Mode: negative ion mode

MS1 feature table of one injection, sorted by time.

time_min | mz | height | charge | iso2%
7.03 | 173.879 | 1.7e1 | - | -
7.04 | 103.924 | 1.6e1 | - | -
7.07 | 145.936 | 2.1e1 | - | -
7.07 | 114.943 | 1.1e1 | - | -
7.08 | 115.924 | 4.2e1 | - | -
7.09 | 206.977 | 3.0e1 | - | -
7.09 | 134.992 | 1.7e1 | - | -
7.11 | 183.016 | 2.0e1 | - | -
7.11 | 547.357 | 9.1e0 | - | -
7.12 | 135.904 | 9.1e0 | - | -
7.13 | 162.986 | 2.1e1 | - | -
7.14 | 137.012 | 4.2e1 | - | -
7.14 | 178.983 | 1.4e1 | - | -
7.15 | 190.926 | 8.1e0 | - | -
7.17 | 144.924 | 1.2e1 | - | -
7.17 | 187.856 | 7.1e0 | - | -
7.19 | 678.153 | 7.1e0 | - | -
7.20 | 145.933 | 1.8e1 | - | -
7.20 | 112.990 | 9.1e0 | - | -
7.21 | 101.946 | 1.4e1 | - | -
7.21 | 174.881 | 1.0e1 | - | -
7.22 | 125.931 | 1.3e1 | - | -
7.22 | 545.330 | 7.8e0 | - | -
7.24 | 117.932 | 2.1e1 | - | -
7.26 | 147.894 | 1.2e1 | - | -
7.26 | 145.933 | 1.9e1 | - | -
7.26 | 183.018 | 1.6e1 | - | -
7.26 | 118.932 | 1.0e1 | - | -
7.27 | 173.874 | 1.3e1 | - | -
7.29 | 100.935 | 3.2e1 | - | -
7.30 | 178.984 | 1.6e1 | - | -
7.30 | 171.937 | 7.1e0 | - | -
7.31 | 115.923 | 3.9e1 | - | -
7.31 | 144.929 | 1.7e1 | - | -
7.31 | 183.022 | 1.4e1 | - | -
7.32 | 206.977 | 3.1e1 | - | -
7.32 | 134.990 | 1.5e1 | - | -
7.33 | 103.922 | 1.7e1 | - | -
7.34 | 117.931 | 2.3e1 | - | -
7.35 | 605.357 | 8.1e0 | - | -
7.36 | 126.934 | 9.0e0 | - | -
7.37 | 104.929 | 7.1e0 | - | -
7.38 | 162.984 | 1.6e1 | - | -
7.38 | 101.944 | 1.1e1 | - | -
7.39 | 100.933 | 2.1e1 | - | -
7.39 | 183.017 | 1.0e1 | - | -
7.41 | 458.158 | 1.7e1 | - | -
7.42 | 242.180 | 3.6e1 | - | -
7.42 | 605.368 | 8.1e0 | - | -
7.43 | 115.926 | 4.2e1 | - | -
7.43 | 145.934 | 1.5e1 | - | -
7.44 | 183.022 | 1.5e1 | - | -
7.44 | 218.877 | 1.3e1 | - | -
7.46 | 243.183 | 9.1e0 | - | -
7.47 | 125.931 | 1.5e1 | - | -
7.48 | 112.987 | 8.1e0 | - | -
7.48 | 172.877 | 7.1e0 | - | -
7.48 | 143.990 | 7.1e0 | - | -
7.48 | 173.874 | 2.1e1 | - | -
7.48 | 262.861 | 1.2e1 | - | -
7.49 | 114.939 | 1.1e1 | - | -
7.49 | 589.358 | 1.0e1 | - | -
7.49 | 218.868 | 9.9e0 | - | -
7.50 | 206.979 | 2.8e1 | - | -
7.52 | 797.281 | 1.0e1 | - | -
7.52 | 172.864 | 8.2e0 | - | -
7.52 | 235.933 | 7.1e0 | - | -
7.53 | 178.983 | 1.6e1 | - | -
7.54 | 144.924 | 1.8e1 | - | -
7.56 | 115.924 | 4.6e1 | - | -
7.56 | 134.988 | 1.5e1 | - | -
7.57 | 134.900 | 1.0e1 | - | -
7.58 | 603.335 | 7.1e0 | - | -
7.64 | 173.876 | 2.3e1 | - | -
7.65 | 100.936 | 3.2e1 | - | -
7.65 | 190.929 | 1.1e1 | - | -
7.65 | 165.909 | 7.1e0 | - | -
7.66 | 117.933 | 3.0e1 | - | -
7.67 | 134.992 | 1.7e1 | - | -
7.67 | 134.895 | 7.3e0 | - | -
7.68 | 206.973 | 2.3e1 | - | -
7.70 | 174.878 | 1.5e1 | - | -
7.71 | 218.872 | 1.3e1 | - | -
7.71 | 171.929 | 9.9e0 | - | -
7.71 | 469.779 | 9.1e0 | - | -
7.72 | 146.943 | 2.6e1 | - | -
7.72 | 125.933 | 1.7e1 | - | -
7.75 | 162.987 | 2.0e1 | - | -
7.75 | 137.015 | 3.3e1 | - | -
7.75 | 103.922 | 1.9e1 | - | -
7.75 | 145.935 | 1.8e1 | - | -
7.76 | 118.995 | 1.2e1 | - | -
7.78 | 190.933 | 1.1e1 | - | -
7.80 | 173.872 | 1.6e1 | - | -
7.80 | 112.992 | 1.0e1 | - | -
7.82 | 136.899 | 1.0e1 | - | -
7.84 | 115.923 | 4.5e1 | - | -
7.84 | 270.867 | 8.1e0 | - | -
7.85 | 162.985 | 1.7e1 | - | -
7.85 | 178.986 | 1.2e1 | - | -
7.86 | 163.908 | 7.1e0 | - | -
7.86 | 262.869 | 1.0e1 | - | -
7.87 | 218.879 | 1.7e1 | - | -
7.87 | 172.872 | 1.3e1 | - | -
7.88 | 100.936 | 3.5e1 | - | -
7.88 | 190.926 | 1.3e1 | - | -
7.88 | 352.864 | 8.7e0 | - | -
7.90 | 114.939 | 1.4e1 | - | -
7.91 | 101.952 | 8.1e0 | - | -
7.92 | 114.935 | 1.2e1 | - | -
7.92 | 112.989 | 9.1e0 | - | -
7.92 | 144.925 | 2.7e1 | - | -
7.92 | 101.940 | 1.2e1 | - | -
7.96 | 183.016 | 1.0e1 | - | -
7.97 | 126.939 | 6.6e0 | - | -
7.99 | 101.944 | 1.3e1 | - | -
8.00 | 563.107 | 5.2e1 | 1 | -
8.00 | 117.931 | 2.3e1 | - | -
8.00 | 517.111 | 1.9e1 | - | -
8.00 | 103.922 | 1.6e1 | - | -
8.01 | 562.108 | 6.1e1 | - | -
8.02 | 112.991 | 8.1e0 | - | -
8.02 | 172.868 | 7.1e0 | - | -
8.03 | 144.926 | 2.5e1 | - | -
8.04 | 174.880 | 1.3e1 | - | -
8.05 | 173.876 | 1.7e1 | - | -
8.07 | 162.988 | 1.9e1 | - | -
8.07 | 135.903 | 8.6e0 | - | -
8.09 | 134.894 | 9.1e0 | - | -
8.10 | 533.157 | 7.1e0 | - | -
8.12 | 174.876 | 1.7e1 | - | -
8.13 | 190.928 | 1.1e1 | - | -
8.14 | 533.157 | 7.1e0 | - | -
8.15 | 103.923 | 2.2e1 | - | -
8.16 | 134.992 | 2.1e1 | - | -
8.17 | 125.930 | 2.5e1 | - | -
8.17 | 187.980 | 1.0e1 | - | -
8.18 | 117.932 | 2.3e1 | - | -
8.19 | 110.950 | 1.0e1 | - | -
8.19 | 125.876 | 8.1e0 | - | -
8.19 | 135.907 | 7.1e0 | - | -
8.19 | 145.931 | 2.3e1 | - | -
8.19 | 134.900 | 8.1e0 | - | -
8.20 | 517.103 | 1.5e1 | - | -
8.21 | 162.985 | 2.0e1 | - | -
8.22 | 218.876 | 1.2e1 | - | -
8.22 | 178.984 | 1.2e1 | - | -
8.24 | 511.244 | 1.5e1 | - | -
8.24 | 533.147 | 8.1e0 | - | -
8.25 | 146.941 | 2.3e1 | - | -
8.26 | 113.930 | 7.1e0 | - | -
8.30 | 425.116 | 6.4e0 | - | -
8.32 | 190.926 | 1.3e1 | - | -
8.33 | 144.929 | 2.7e1 | - | -
8.34 | 114.939 | 1.2e1 | - | -
8.34 | 134.898 | 8.4e0 | - | -
8.34 | 135.905 | 7.1e0 | - | -
8.35 | 125.935 | 2.1e1 | - | -
8.35 | 235.935 | 9.1e0 | - | -
8.37 | 511.254 | 9.1e0 | - | -
8.38 | 218.872 | 1.5e1 | - | -
8.38 | 101.938 | 1.5e1 | - | -
8.40 | 134.902 | 9.3e0 | - | -
8.40 | 110.955 | 7.5e0 | - | -
8.41 | 117.931 | 2.8e1 | - | -
8.41 | 130.890 | 7.1e0 | - | -
8.41 | 223.029 | 1.0e1 | - | -
8.41 | 171.942 | 7.1e0 | - | -
8.42 | 173.876 | 2.1e1 | - | -
8.43 | 172.874 | 1.0e1 | - | -
8.44 | 206.978 | 3.2e1 | - | -
8.44 | 134.990 | 1.3e1 | - | -
8.46 | 101.945 | 9.1e0 | - | -
8.50 | 145.933 | 2.2e1 | - | -
8.52 | 235.931 | 8.1e0 | - | -
8.52 | 162.984 | 1.5e1 | - | -
8.54 | 144.925 | 2.6e1 | - | -
8.54 | 118.993 | 1.2e1 | - | -
8.54 | 135.909 | 1.1e1 | - | -
8.55 | 100.936 | 3.8e1 | - | -
8.56 | 118.930 | 1.2e1 | - | -
8.57 | 206.975 | 3.2e1 | - | -
8.57 | 190.934 | 1.4e1 | - | -
8.58 | 173.873 | 1.5e1 | - | -
8.59 | 206.980 | 2.8e1 | - | -
8.60 | 101.930 | 1.2e1 | - | -
8.60 | 112.990 | 1.0e1 | - | -
8.61 | 262.866 | 1.6e1 | - | -
8.63 | 118.997 | 1.3e1 | - | -
8.64 | 101.944 | 1.6e1 | - | -
8.64 | 187.982 | 7.1e0 | - | -
8.66 | 218.878 | 9.1e0 | - | -
8.67 | 173.877 | 2.1e1 | - | -
8.68 | 144.929 | 2.2e1 | - | -
8.68 | 178.983 | 1.1e1 | - | -
8.69 | 190.932 | 1.4e1 | - | -
8.69 | 127.934 | 1.3e1 | - | -
8.71 | 114.937 | 1.6e1 | - | -
8.73 | 134.991 | 1.8e1 | - | -
8.74 | 206.975 | 2.1e1 | - | -
